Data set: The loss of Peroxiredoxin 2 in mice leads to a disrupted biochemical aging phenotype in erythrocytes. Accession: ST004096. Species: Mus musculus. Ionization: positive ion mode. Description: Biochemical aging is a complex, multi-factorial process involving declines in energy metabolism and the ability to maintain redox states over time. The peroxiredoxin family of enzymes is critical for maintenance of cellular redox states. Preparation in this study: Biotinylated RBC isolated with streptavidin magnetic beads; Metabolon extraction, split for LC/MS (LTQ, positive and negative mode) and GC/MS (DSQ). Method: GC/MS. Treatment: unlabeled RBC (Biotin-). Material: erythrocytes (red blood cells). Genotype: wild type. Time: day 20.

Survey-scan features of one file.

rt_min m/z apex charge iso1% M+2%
3.56 128.1 9.9e5 - - -
3.56 173.2 8.7e5 1 16 4
3.56 141.2 8.5e5 - - -
3.56 99.2 7.9e5 - - -
3.56 69.1 7.3e5 - - -
3.56 130.1 6.5e5 - - -
3.56 116.1 6.2e5 - - -
3.56 85.1 5.5e5 - - -
3.56 115.1 5.0e5 - - -
3.56 54.1 4.9e5 - - -
3.56 87.1 4.9e5 - - -
3.56 68.2 3.9e5 - - -
3.64 105.1 3.1e5 1 12 -
3.66 55.1 4.7e5 - - -
3.66 72.1 6.0e6 - - -
3.66 87.1 3.9e6 1 5 1
3.66 58.1 3.3e6 - - -
3.66 86.3 5.3e5 - - -
3.67 73.0 9.2e6 1 10 -
3.67 130.1 6.6e6 1 8 4
3.67 158.2 1.1e6 1 13 6
3.67 59.1 7.4e5 - - -
3.67 116.1 5.7e5 - - -
3.67 128.7 3.5e5 - - -
3.67 157.5 3.2e5 - - -
3.68 129.0 4.1e5 - - -
3.70 281.1 2.0e6 1 29 18
3.70 265.1 4.4e5 1 25 10
3.71 204.7 5.1e5 - - -
3.71 262.3 4.7e5 - - -
3.71 219.2 3.5e5 - - -
3.72 73.0 1.4e7 1 7 -
3.72 221.1 1.2e7 1 25 11
3.72 263.2 1.2e6 1 28 -
3.72 205.2 9.4e5 - - -
3.72 133.0 9.0e5 - - -
3.72 219.9 6.8e5 - - -
3.72 175.1 6.6e5 1 18 18
3.72 191.0 5.7e5 - - -
3.72 189.1 5.5e5 - - -
3.72 59.1 4.3e5 1 4 8
3.72 131.1 3.3e5 - - -
3.88 85.2 3.7e5 - - -
3.88 72.1 1.9e6 - - -
3.88 86.1 1.6e6 1 9 2
3.88 56.1 6.6e5 - - -
3.88 69.0 5.5e5 - - -
3.88 183.2 5.0e5 1 13 2
3.88 126.0 3.9e5 1 11 -
3.88 57.2 3.5e5 - - -
3.88 58.1 5.9e6 1 5 1
3.88 115.1 1.4e6 1 9 4
3.88 100.1 4.3e5 - - -
3.89 115.2 9.6e5 1 13 6
3.91 105.1 4.6e5 1 10 -
3.95 75.0 8.7e5 - - -
3.96 129.1 3.5e5 1 8 -
4.08 72.0 8.9e5 - - -
4.08 158.1 5.4e5 1 21 15
4.08 133.1 4.9e5 - - -
4.08 73.0 2.1e7 1 9 4
4.08 147.1 1.2e7 1 18 9
4.08 174.1 2.6e6 1 18 9
4.08 262.1 2.6e6 1 28 13
4.08 77.0 2.4e6 1 7 6
4.08 151.1 2.3e6 1 16 9
4.08 100.0 1.6e6 1 12 8
4.08 146.4 1.2e6 - - -
4.08 131.1 1.1e6 - - -
4.08 266.1 1.1e6 1 28 21
4.08 145.9 9.5e5 - - -
4.08 221.2 6.8e5 - - -
4.08 59.1 5.4e5 1 9 14
4.08 168.1 4.8e5 1 13 19
4.08 117.0 4.5e5 - - -
4.08 150.2 4.4e5 - - -
4.08 145.0 4.1e5 - - -
4.08 71.2 3.8e5 - - -
4.08 132.1 3.4e5 - - -
4.09 76.2 6.0e5 - - -
4.15 207.1 1.0e6 - - -
4.22 86.1 1.0e6 1 10 -
4.32 207.1 1.0e6 1 25 14
4.34 174.2 1.7e6 1 13 4
4.34 130.1 1.7e6 - - -
4.34 100.1 3.9e5 - - -
4.34 189.2 3.8e5 - - -
4.36 72.0 1.7e6 - - -
4.36 147.1 2.7e7 1 16 8
4.36 117.0 2.4e7 1 9 4
4.36 191.2 5.5e6 1 21 9
4.36 190.2 4.2e6 - - -
4.36 146.2 2.9e6 - - -
4.36 59.1 1.6e6 - - -
4.36 145.4 1.4e6 - - -
4.36 131.0 1.4e6 - - -
4.36 219.1 1.2e6 1 22 6
4.36 58.1 9.0e5 - - -
4.36 55.1 7.5e5 - - -
4.36 101.1 6.7e5 - - -
